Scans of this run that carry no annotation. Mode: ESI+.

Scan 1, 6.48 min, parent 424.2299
    139.0798	0.11
    158.9980	0.11
    181.0239	0.10
    209.0854	0.10
    211.1207	0.10
    213.0962	0.11
    215.0663	0.10
    239.1021	0.27
    255.2581	0.09
    257.1076	0.26
    267.0531	0.10
    285.2499	0.13
    288.1140	0.12
    321.2139	0.51
    321.2807	0.12
    338.8581	0.11
    339.2252	1.00
    340.2232	0.12
    341.2310	0.10
    343.1994	0.23
    343.6956	0.10
    357.2376	0.48
    376.3212	0.20
    379.2343	0.10
    381.2742	0.09
    384.0521	0.18
    385.2262	0.11
    388.2888	0.09
    395.8657	0.10
    401.1821	0.12
    413.6749	0.11
    421.2658	0.09
    421.5026	0.10
    422.2379	0.18
    422.3768	0.10
    424.2359	0.12

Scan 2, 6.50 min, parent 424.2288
    163.0714	0.13
    239.0985	0.30
    248.9143	0.11
    257.1080	0.17
    286.1257	0.12
    295.8967	0.11
    299.1317	0.12
    301.9625	0.16
    313.2623	0.16
    319.2129	0.18
    321.0562	0.14
    321.2122	0.26
    323.2587	0.12
    325.0456	0.11
    333.3124	0.13
    335.7314	0.12
    339.2249	1.00
    340.2229	0.20
    340.8050	0.14
    342.7979	0.12
    343.1996	0.13
    357.2404	0.32
    358.2467	0.11
    383.2886	0.17
    385.8667	0.12
    399.2047	0.14
    399.7413	0.13
    402.2265	0.16
    403.0725	0.12
    404.6953	0.15
    417.4495	0.12
    421.1107	0.14
    421.2403	0.25
    422.2203	0.13
    422.3283	0.16
    424.2301	0.21

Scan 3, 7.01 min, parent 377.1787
    118.9207	0.10
    163.0283	0.13
    182.0368	0.13
    192.9480	0.11
    196.8630	0.12
    211.0687	0.11
    213.0004	0.11
    233.0652	0.13
    256.1295	0.11
    279.2141	0.10
    291.1705	0.16
    296.1465	0.11
    297.9598	0.14
    300.0681	0.12
    300.1335	0.11
    313.9014	0.14
    314.1617	1.00
    314.2433	0.12
    314.6665	0.37
    315.1651	0.12
    315.6623	0.15
    321.2174	0.26
    322.2198	0.13
    323.1663	0.12
    339.2260	0.16
    340.2398	0.11
    342.9305	0.11
    343.2215	0.14
    349.2835	0.11
    353.2085	0.11
    355.2673	0.11
    357.2342	0.11
    360.6595	0.12
    363.2327	0.29
    365.2321	0.12
    374.3040	0.30

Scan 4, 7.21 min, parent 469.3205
    138.9602	0.08
    181.0908	0.05
    210.8983	0.06
    219.0690	0.05
    224.9632	0.09
    239.1067	0.06
    249.9226	0.05
    267.2741	0.04
    289.9636	0.07
    295.2060	0.13
    296.9411	0.07
    311.2046	0.04
    315.9379	0.07
    317.2012	0.06
    319.2093	0.04
    321.1417	0.08
    325.2034	0.09
    329.1389	0.05
    331.1989	0.05
    347.2014	0.06
    380.3816	0.06
    383.2341	0.04
    386.2262	0.08
    389.1436	0.06
    393.2031	0.04
    397.8111	0.05
    409.4464	0.06
    411.2513	0.06
    429.1564	0.06
    449.1569	0.05
    451.0810	0.04
    454.7083	0.06
    466.7854	0.04
    467.3141	0.06
    467.3806	0.11
    469.3198	1.00

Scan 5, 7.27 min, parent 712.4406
    123.0839	0.30
    146.0226	0.30
    189.0422	0.35
    192.9618	0.36
    219.1249	0.41
    245.2316	0.40
    266.2574	0.31
    309.2778	0.64
    310.2860	0.54
    407.2319	0.36
    417.7178	0.55
    423.8169	0.49
    428.3080	0.31
    537.4990	0.46
    538.4958	0.59
    548.2993	0.33
    567.6734	0.39
    591.5705	0.38
    601.0069	0.35
    621.2978	0.41
    633.6030	0.32
    642.8582	0.31
    656.1635	0.40
    668.4116	0.33
    669.0443	0.38
    673.3674	0.42
    688.6680	0.37
    694.7094	0.30
    702.7584	0.33
    708.7447	0.36
    709.0836	0.33
    709.2554	0.49
    709.4544	0.32
    709.9819	0.43
    710.0958	0.37
    712.4379	1.00

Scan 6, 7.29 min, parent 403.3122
    95.0866	0.05
    101.0618	0.08
    121.9590	0.06
    125.0978	0.06
    129.0955	0.05
    136.9326	0.06
    152.0658	0.07
    165.1760	0.07
    171.1414	1.00
    171.1933	0.04
    172.1410	0.11
    184.0360	0.03
    192.9563	0.05
    194.1101	0.04
    194.9950	0.06
    197.0500	0.06
    210.9711	0.07
    229.1558	0.08
    252.9786	0.05
    257.2352	0.08
    267.2124	0.08
    276.2047	0.06
    285.1106	0.06
    296.9548	0.07
    303.2287	0.06
    319.2007	0.08
    327.2977	0.06
    337.2078	0.11
    341.2641	0.04
    352.1664	0.07
    359.2935	0.06
    383.2068	0.04
    386.3513	0.03
    396.1942	0.04
    398.1920	0.06

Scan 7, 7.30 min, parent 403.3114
    89.0100	0.16
    118.9229	0.12
    130.9779	0.07
    133.0987	0.15
    151.8672	0.11
    161.1368	0.12
    171.1410	1.00
    172.1429	0.17
    173.1479	0.14
    173.9392	0.05
    192.9673	0.11
    201.1641	0.08
    211.9683	0.11
    213.1717	0.09
    222.2330	0.12
    228.9752	0.21
    240.8382	0.09
    247.1977	0.09
    271.2393	0.12
    293.2206	0.07
    316.9994	0.07
    319.2098	0.06
    323.1944	0.08
    335.2105	0.06
    367.3493	0.07
    371.2286	0.09
    385.3510	0.10
    386.3591	0.08
    400.7321	0.10

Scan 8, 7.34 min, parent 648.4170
    207.2060	0.14
    265.2620	0.13
    309.2858	0.12
    337.2126	0.12
    348.1953	0.13
    362.2666	0.14
    479.3952	0.11
    507.2535	0.12
    531.8820	0.14
    553.9816	0.13
    585.4285	0.12
    605.4080	0.12
    606.0199	0.16
    616.2663	0.12
    616.3552	0.16
    621.3771	0.17
    624.8723	0.14
    626.3896	0.15
    626.9124	0.12
    632.8723	0.13
    635.3564	0.14
    637.9459	0.14
    638.7147	0.12
    645.0638	0.14
    645.4022	0.13
    645.6549	0.12
    645.8845	0.14
    645.9527	0.17
    646.0037	0.14
    646.3990	0.77
    646.6104	0.17
    646.9017	0.14
    648.4134	1.00

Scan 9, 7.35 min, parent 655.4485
    126.1656	0.18
    134.0941	0.15
    147.0530	0.13
    189.0450	0.10
    214.0466	0.11
    266.2606	0.12
    267.1246	0.16
    268.0616	0.15
    283.1527	0.10
    299.0835	0.10
    309.2739	0.15
    331.0070	0.11
    331.1735	0.10
    357.1742	0.12
    415.1730	0.11
    433.2161	0.11
    467.3786	0.15
    472.7298	0.14
    477.1161	0.13
    488.1089	0.12
    489.2609	0.11
    521.4072	0.15
    528.3004	0.11
    529.3165	0.12
    559.8392	0.12
    582.6168	0.15
    594.6559	0.13
    624.3901	0.16
    626.4194	0.18
    630.0186	0.15
    632.2971	0.15
    636.7308	0.13
    646.8633	0.15
    653.3695	0.15
    653.4182	0.13
    655.4514	1.00

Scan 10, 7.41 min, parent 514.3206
    123.1214	0.14
    131.0690	0.11
    169.1773	0.11
    177.1196	0.09
    207.0457	0.12
    219.1720	0.09
    245.2285	0.10
    300.1439	0.14
    309.2807	0.53
    310.2965	0.10
    313.2006	0.09
    337.2126	0.11
    347.0976	0.12
    352.9245	0.10
    373.1356	0.10
    381.0840	0.15
    425.0871	0.12
    441.9780	0.11
    465.2087	0.14
    479.0078	0.09
    482.0989	0.11
    488.1968	0.12
    494.2933	0.13
    498.2987	0.17
    511.3124	0.21
    511.3607	0.18
    511.8181	0.12
    511.9703	0.14
    514.3203	1.00

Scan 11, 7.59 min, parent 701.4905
    185.1412	0.04
    195.0074	0.04
    202.0876	0.04
    211.0745	0.04
    225.1153	0.04
    262.9381	0.04
    295.1958	0.04
    297.2942	0.04
    309.2743	0.04
    311.2993	0.04
    312.8945	0.03
    327.0711	0.04
    329.1714	0.03
    359.2445	0.04
    371.2209	0.03
    372.2294	0.04
    374.3134	0.04
    385.1872	0.04
    445.7449	0.04
    464.1508	0.04
    524.9328	0.04
    534.4630	0.05
    576.2017	0.04
    581.9880	0.03
    613.3813	0.04
    613.4503	0.03
    631.2323	0.03
    657.4531	0.04
    668.4065	0.03
    679.9274	0.04
    697.4632	0.05
    698.4653	0.12
    698.8990	0.04
    699.3565	0.03
    699.4804	0.15
    701.4930	1.00

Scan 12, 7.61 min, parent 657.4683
    131.0827	0.08
    136.0635	0.12
    151.0912	0.12
    166.1334	0.10
    191.1839	0.09
    228.1303	0.11
    228.9782	0.08
    267.1538	0.10
    309.2848	0.10
    310.2825	0.09
    317.1446	0.11
    322.2119	0.11
    327.2329	0.15
    329.8502	0.08
    335.3052	0.10
    339.2133	0.08
    442.1536	0.15
    449.0262	0.11
    467.1507	0.11
    490.2512	0.08
    492.2658	0.10
    495.4304	0.11
    503.7209	0.10
    505.1861	0.11
    508.6924	0.13
    516.8350	0.11
    625.4044	0.10
    637.4688	0.13
    643.5493	0.16
    653.4356	0.14
    654.6105	0.10
    654.8854	0.08
    655.1755	0.09
    655.4263	0.10
    655.4741	0.11
    657.4625	1.00

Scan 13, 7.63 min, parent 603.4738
    95.0149	0.10
    118.9207	0.09
    211.0976	0.11
    233.0865	0.09
    233.1411	0.12
    271.0919	0.11
    279.2141	0.09
    281.2450	0.10
    301.0645	0.14
    305.2341	0.12
    306.2460	0.11
    307.2386	0.12
    319.2067	0.13
    319.3515	0.13
    321.2120	1.00
    322.2194	0.52
    323.0978	0.09
    323.1944	0.12
    323.2516	0.16
    333.2434	0.09
    334.2571	0.11
    337.2053	0.12
    339.2249	0.45
    340.2295	0.08
    346.2126	0.09
    352.1351	0.11
    357.2393	0.19
    359.2709	0.09
    465.4328	0.13
    486.3617	0.13
    513.1115	0.09
    537.0731	0.09
    561.3649	0.09
    582.1752	0.15
    592.2189	0.10
    601.4214	0.12

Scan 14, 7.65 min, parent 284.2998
    96.0880	0.11
    111.0858	0.14
    111.1172	0.12
    121.0995	0.10
    125.0956	0.12
    136.1215	0.10
    149.1345	0.11
    150.1417	0.11
    163.1502	0.18
    164.9231	0.16
    177.1672	0.14
    195.1839	0.13
    202.9027	0.16
    205.0843	0.10
    214.2242	0.12
    223.2036	0.13
    247.2509	0.06
    265.2588	0.11
    284.2998	1.00

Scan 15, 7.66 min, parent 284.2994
    91.0575	0.07
    93.0746	0.06
    108.0629	0.06
    109.1012	0.07
    110.1027	0.09
    111.0805	0.07
    111.1214	0.08
    123.1199	0.08
    135.1235	0.06
    140.1420	0.07
    143.1076	0.07
    144.1158	0.07
    149.1418	0.08
    151.1464	0.06
    153.1322	0.10
    163.1516	0.12
    165.1684	0.07
    167.1424	0.06
    167.1732	0.07
    168.1441	0.06
    171.1386	0.09
    177.1699	0.17
    181.1631	0.07
    184.9843	0.06
    185.2062	0.07
    195.1798	0.11
    200.2006	0.07
    209.1947	0.07
    209.8713	0.06
    212.1073	0.07
    247.2452	0.23
    248.2464	0.07
    255.1660	0.07
    265.2620	0.07
    267.1896	0.07
    284.2989	1.00

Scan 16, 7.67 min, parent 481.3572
    95.0847	0.11
    122.1106	0.13
    176.0809	0.10
    206.1024	0.12
    279.1576	0.11
    284.2683	0.13
    303.2356	0.06
    306.8622	0.12
    309.2953	0.07
    321.2130	0.06
    327.9637	0.10
    333.2035	0.11
    335.9355	0.06
    359.1993	0.14
    361.1999	0.08
    361.4040	0.14
    397.2520	0.10
    417.1529	0.06
    421.2984	0.11
    439.1434	0.09
    441.1448	0.15
    443.1286	0.14
    479.3430	0.28
    481.3551	1.00

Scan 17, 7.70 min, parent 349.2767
    171.0320	0.07
    210.9676	0.05
    228.9782	0.04
    238.8638	0.06
    243.0625	0.07
    244.1490	0.08
    248.2401	0.06
    255.2232	0.09
    262.1808	0.12
    285.2013	0.07
    288.8606	0.11
    290.1296	0.09
    298.0148	0.08
    302.0834	0.09
    303.2322	0.12
    305.1504	0.07
    305.2337	0.08
    307.2072	0.08
    307.2386	0.06
    309.2114	0.07
    321.2379	0.15
    332.1950	0.06
    347.2541	0.13
    349.2756	1.00

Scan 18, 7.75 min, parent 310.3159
    95.0880	0.22
    100.0759	0.12
    107.0859	0.13
    110.1090	0.10
    111.1172	0.09
    115.0765	0.13
    121.1037	0.27
    127.1124	0.10
    128.1139	0.14
    131.9654	0.10
    135.1228	0.12
    137.1332	0.12
    139.1133	0.14
    139.1490	0.12
    142.1267	0.09
    149.1368	0.25
    153.1301	0.24
    165.1674	0.18
    166.1719	0.10
    167.1552	0.11
    170.1565	0.21
    181.1604	0.17
    191.1784	0.18
    195.2145	0.11
    212.2032	0.10
    226.2238	0.11
    237.2271	0.17
    237.2558	0.10
    248.2464	0.10
    265.2536	0.15
    275.2761	0.51
    277.2859	0.09
    292.2983	0.10
    293.2872	0.75
    294.2886	0.24
    310.3156	1.00

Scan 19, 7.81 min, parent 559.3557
    164.9231	0.06
    305.2303	0.07
    307.2734	0.07
    309.2814	0.07
    311.2949	0.18
    361.3322	0.07
    362.2212	0.07
    373.0318	0.06
    375.1949	0.07
    378.2874	0.08
    420.2459	0.06
    501.2287	0.08
    503.2791	0.07
    523.4711	0.06
    526.3646	0.06
    527.3461	0.06
    543.3924	0.06
    548.3612	0.07
    552.5197	0.07
    555.8510	0.09
    556.1464	0.07
    557.3534	0.08
    557.4090	0.22
    557.5168	0.07
    557.8221	0.06
    559.3519	1.00

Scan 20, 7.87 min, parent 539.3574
    159.0632	0.08
    253.2507	0.07
    254.8484	0.08
    265.8162	0.08
    283.1762	0.08
    305.1574	0.07
    331.1011	0.07
    331.1735	0.07
    391.1550	0.08
    411.0416	0.07
    434.1273	0.07
    460.0507	0.08
    463.3456	0.07
    481.2652	0.07
    495.2843	0.08
    508.1856	0.08
    519.5967	0.08
    520.2543	0.07
    527.3461	0.07
    532.4830	0.08
    536.3472	0.08
    536.8405	0.15
    536.8888	0.08
    537.2437	0.09
    537.3347	0.26
    537.3776	0.11
    537.4962	0.58
    537.8447	0.22
    539.3582	1.00

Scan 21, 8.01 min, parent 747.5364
    129.0616	0.08
    195.0104	0.11
    233.1654	0.09
    235.2412	0.08
    237.7431	0.07
    259.1015	0.07
    311.2917	0.08
    337.3112	0.07
    349.2798	0.08
    365.1417	0.11
    368.2953	0.09
    462.0920	0.08
    483.7248	0.08
    495.2312	0.07
    495.4392	0.07
    521.3073	0.08
    536.2806	0.08
    537.5019	0.08
    549.4921	0.07
    552.5127	0.07
    553.3171	0.16
    572.0604	0.10
    578.5242	0.07
    592.5190	0.07
    642.5153	0.07
    694.9244	0.08
    702.3314	0.09
    729.1797	0.10
    731.7653	0.07
    731.9482	0.11
    739.9173	0.15
    743.4897	0.10
    744.4935	0.10
    744.9409	0.09
    745.5107	0.27
    747.5311	1.00

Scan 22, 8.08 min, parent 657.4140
    129.1068	0.11
    255.2296	0.11
    309.2831	0.21
    310.2895	0.11
    312.3072	0.12
    323.1157	0.11
    350.0571	0.14
    351.2899	0.11
    360.3046	0.13
    365.1455	0.11
    379.2343	0.10
    397.1647	0.14
    433.9367	0.12
    451.2922	0.12
    471.1010	0.11
    484.3724	0.12
    512.3098	0.10
    515.9536	0.13
    556.6625	0.11
    565.5950	0.12
    571.3185	0.14
    581.3361	0.16
    583.8608	0.15
    637.5039	0.11
    654.5431	0.19
    654.9210	0.13
    655.4496	0.22
    657.4153	1.00

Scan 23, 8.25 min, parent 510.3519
    258.8262	0.08
    289.8383	0.07
    296.1944	0.08
    336.9862	0.08
    375.2015	0.12
    377.3040	0.08
    380.1837	0.10
    381.3270	0.12
    385.3746	0.07
    399.2802	0.13
    409.3659	0.08
    420.1399	0.10
    438.8268	0.10
    466.2656	0.07
    470.2207	0.08
    474.6734	0.09
    499.3692	0.13
    507.3754	0.26
    508.2484	0.11
    508.3395	0.14
    508.3801	0.15
    508.8481	0.16
    510.3484	1.00

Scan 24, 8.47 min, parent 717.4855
    100.0745	0.14
    195.0052	0.60
    196.0184	0.11
    240.1349	0.16
    263.2542	0.09
    299.2624	0.13
    309.2813	0.13
    338.3348	0.11
    358.7961	0.12
    379.2962	0.10
    379.3698	0.12
    380.2419	0.11
    409.9375	0.13
    497.3890	0.11
    498.3653	0.12
    514.9602	0.10
    523.4921	0.34
    537.4973	0.13
    545.4932	0.11
    546.4473	0.11
    549.4926	0.16
    550.5043	0.09
    551.4894	0.12
    577.4771	0.10
    652.8104	0.13
    670.4700	0.10
    698.7728	0.12
    699.4038	0.11
    700.5035	0.14
    713.4384	0.14
    713.7784	0.13
    713.9538	0.16
    714.5774	0.14
    715.4315	0.19
    715.9664	0.12
    717.4816	1.00

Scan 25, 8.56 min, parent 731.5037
    123.1148	0.09
    177.1169	0.11
    195.0074	0.16
    310.2895	0.12
    348.2138	0.10
    393.3069	0.25
    401.2418	0.10
    408.2641	0.10
    442.3418	0.15
    536.2484	0.11
    537.4927	0.10
    537.5618	0.12
    537.6356	0.13
    549.4973	0.11
    551.5081	0.10
    552.2743	0.11
    557.2351	0.09
    563.5092	0.31
    565.5430	0.09
    573.4788	0.10
    582.7368	0.18
    591.4902	0.13
    594.5298	0.10
    672.4387	0.11
    695.7530	0.10
    727.5015	0.19
    727.7680	0.12
    728.4263	0.27
    728.4969	0.16
    728.9769	0.10
    729.3785	0.11
    729.4827	0.18
    729.5826	0.10
    729.9157	0.10
    729.9792	0.10
    731.4933	1.00

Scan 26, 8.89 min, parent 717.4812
    96.0900	0.12
    113.0649	0.13
    195.0077	0.38
    299.2452	0.10
    300.8092	0.21
    309.2854	0.11
    328.3024	0.10
    360.3302	0.13
    457.0482	0.10
    505.8121	0.11
    507.2938	0.12
    523.4595	0.15
    523.4973	0.15
    524.4790	0.10
    525.4615	0.11
    536.5012	0.10
    538.5029	0.10
    549.3942	0.11
    551.5124	0.12
    564.4840	0.10
    657.5143	0.13
    666.7364	0.14
    669.5948	0.10
    687.4003	0.10
    687.4733	0.11
    695.4173	0.18
    696.4194	0.10
    696.7733	0.11
    713.4949	0.10
    715.4202	0.20
    715.5383	0.18
    715.9806	0.10
    717.4784	1.00

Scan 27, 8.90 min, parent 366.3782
    105.0695	0.12
    121.1061	0.10
    122.1128	0.18
    123.1192	0.15
    135.1187	0.17
    139.1102	0.12
    144.0991	0.12
    156.1395	0.13
    177.1699	0.10
    182.9019	0.15
    191.1812	0.15
    219.2191	0.14
    226.2118	0.14
    247.2446	0.12
    257.1140	0.12
    260.2104	0.15
    261.2590	0.11
    282.2799	0.14
    282.3134	0.15
    296.3005	0.11
    308.1107	0.13
    312.3213	0.15
    319.2306	0.11
    320.2655	0.11
    324.3373	0.16
    331.3380	0.13
    346.1127	0.10
    347.1717	0.11
    347.2532	0.14
    349.3452	0.27
    350.1910	0.13
    350.3460	0.13
    351.3532	0.11
    363.3539	0.13
    364.3630	0.11
    366.3766	1.00

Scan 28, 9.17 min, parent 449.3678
    220.1123	0.05
    225.0706	0.09
    237.9272	0.05
    239.1497	0.08
    252.9818	0.11
    261.1159	0.06
    271.2000	0.08
    337.2346	0.06
    360.3273	0.08
    361.3398	0.09
    364.2074	0.07
    381.3131	0.06
    403.1125	0.07
    431.3098	0.08
    447.2350	0.09
    447.3041	0.08
    449.3685	1.00

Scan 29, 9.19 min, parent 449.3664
    195.1228	0.12
    239.1928	0.08
    270.3328	0.12
    272.0883	0.10
    335.2542	0.08
    336.2346	0.08
    337.2443	0.19
    338.2470	0.07
    338.3165	0.09
    341.0217	0.11
    356.2990	0.05
    358.3178	0.11
    360.3297	0.07
    377.2191	0.11
    407.3363	0.09
    410.0986	0.07
    443.4929	0.08
    444.7923	0.09
    446.2700	0.10
    447.2688	0.12
    447.3378	0.09
    449.3704	1.00

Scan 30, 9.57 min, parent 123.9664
    103.9564	1.00
    105.9542	0.95
    107.0728	0.31
    121.9694	0.65
    122.1008	0.55
    123.9684	0.44

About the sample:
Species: Lacticaseibacillus rhamnosus
Acquired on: maXis
Medium: LAC
Study: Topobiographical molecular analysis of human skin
